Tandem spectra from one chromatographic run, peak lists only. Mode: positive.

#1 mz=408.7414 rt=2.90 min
strong, > 50 %: 86.095	242.150	408.740 | medium, 10–50 %: 120.080	131.116	169.134	175.119	197.128	208.097	214.156	215.112	243.152	352.201	389.218	400.223	407.226 | weak, ≤ 10 %: 116.068	129.100	158.092	203.122	213.158	217.134	225.123	230.131	231.113	232.139	245.128	265.130	276.136	289.176	300.185	331.214	389.176	390.215	401.223	407.183

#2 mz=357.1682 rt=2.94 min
strong, > 50 %: 86.094	120.079 | medium, 10–50 %: 84.041	104.052	110.069	115.087	116.070	126.054	129.101	143.113	166.057	166.085	171.079	199.071	211.147	213.162	215.123	217.085	217.142	223.149	226.127	245.077	282.107	284.855	288.205	319.213	338.873	350.879	355.176	357.163 | weak, ≤ 10 %: 159.092	286.139	327.160

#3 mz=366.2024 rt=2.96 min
strong, > 50 %: 86.094	120.079	166.085	207.115	253.116	366.206 | medium, 10–50 %: 84.079	110.069	129.100	136.072	157.130	162.094	173.127	185.129	200.138	201.121	229.119	255.148	301.135	364.135	364.175	364.258 | weak, ≤ 10 %: 137.044	139.089	145.097	150.061	161.199	167.087	183.112	221.127	244.158	255.177	283.137	295.968	349.194	355.175

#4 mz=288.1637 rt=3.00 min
strong, > 50 %: 84.041	120.078	219.114 | medium, 10–50 %: 84.079	86.094	115.085	116.069	130.048	143.098	178.126	184.124	191.114	201.132	213.086	217.131	220.114	227.106	244.128	245.127	251.161	275.146	278.181	280.160 | weak, ≤ 10 %: 131.082	132.079	150.059	211.160	215.134	225.172	230.091	248.095	270.975	271.138	282.148	286.125	286.209

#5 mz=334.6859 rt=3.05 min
strong, > 50 %: 201.123	212.101 | medium, 10–50 %: 86.094	120.079	143.117	156.102	166.087	167.081	171.111	177.105	184.105	202.122	205.098	229.120	229.155	309.142	326.174 | weak, ≤ 10 %: 84.076	85.027	117.070	121.083	132.102	141.101	142.103	183.147	188.076	195.079	209.091	213.099	230.126	230.158	279.168	288.156	310.150	317.168	327.695

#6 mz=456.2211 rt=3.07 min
strong, > 50 %: 129.101	167.081	233.096	326.179 | medium, 10–50 %: 86.094	104.051	120.081	185.092	217.133	226.156	229.156	234.101	243.080	245.129	261.091	310.177	326.680	327.184	407.230	408.229	447.217	456.221 | weak, ≤ 10 %: 84.077	102.053	136.074	147.113	169.132	186.094	188.074	200.140	201.121	215.086	227.161	311.178	340.134	447.714

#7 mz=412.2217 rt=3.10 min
strong, > 50 %: 120.079	412.223 | medium, 10–50 %: 199.106	227.103	338.688 | weak, ≤ 10 %: 84.079	86.095	110.068	121.081	129.101	130.085	136.074	147.113	166.085	175.119	183.113	183.148	185.131	187.107	201.123	204.134	215.142	217.082	217.132	219.146	228.103	229.118	229.153	245.127	263.139	298.221	326.171	339.190	351.204	374.165	403.211

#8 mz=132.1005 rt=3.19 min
strong, > 50 %: 86.094	132.100 | medium, 10–50 %: 113.960 | weak, ≤ 10 %: 87.097	87.938	90.946	110.004

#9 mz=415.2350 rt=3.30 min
strong, > 50 %: 415.235 | medium, 10–50 %: 86.094	183.149	211.144 | weak, ≤ 10 %: 110.068	114.091	120.078	129.100	130.088	130.108	132.101	136.075	143.117	159.093	171.118	184.149	188.068	189.073	193.114	197.135	199.180	205.095	206.100	212.148	213.148	214.148	217.131	243.172	245.187	270.184	294.159	318.182	330.678	405.733	413.226	413.281

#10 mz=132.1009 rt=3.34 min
strong, > 50 %: 86.094	132.101 | weak, ≤ 10 %: 90.054	121.970	122.014

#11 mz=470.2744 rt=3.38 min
strong, > 50 %: 229.155	470.274 | medium, 10–50 %: 404.723 | weak, ≤ 10 %: 86.094	101.070	116.068	120.079	127.084	129.102	136.074	143.117	155.079	169.109	177.118	183.148	197.129	199.105	226.155	227.176	230.156	254.149	342.198	356.201	391.232	405.229	410.261	413.233	422.257	439.271	440.220	459.770	461.272	467.272	468.232	468.279	468.772

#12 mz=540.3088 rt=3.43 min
strong, > 50 %: 427.255 | medium, 10–50 %: 86.094	120.079	129.100	136.074	173.129	200.138	211.145	215.138	226.118	330.204	340.161	341.171	375.712	428.260	453.248 | weak, ≤ 10 %: 84.043	130.082	155.117	183.117	183.150	184.153	201.118	228.132	229.117	264.139	308.196	424.239	425.250	431.251	440.757	480.786	531.800	533.287	538.205	538.294

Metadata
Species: Mus musculus
MS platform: maXis
Preparation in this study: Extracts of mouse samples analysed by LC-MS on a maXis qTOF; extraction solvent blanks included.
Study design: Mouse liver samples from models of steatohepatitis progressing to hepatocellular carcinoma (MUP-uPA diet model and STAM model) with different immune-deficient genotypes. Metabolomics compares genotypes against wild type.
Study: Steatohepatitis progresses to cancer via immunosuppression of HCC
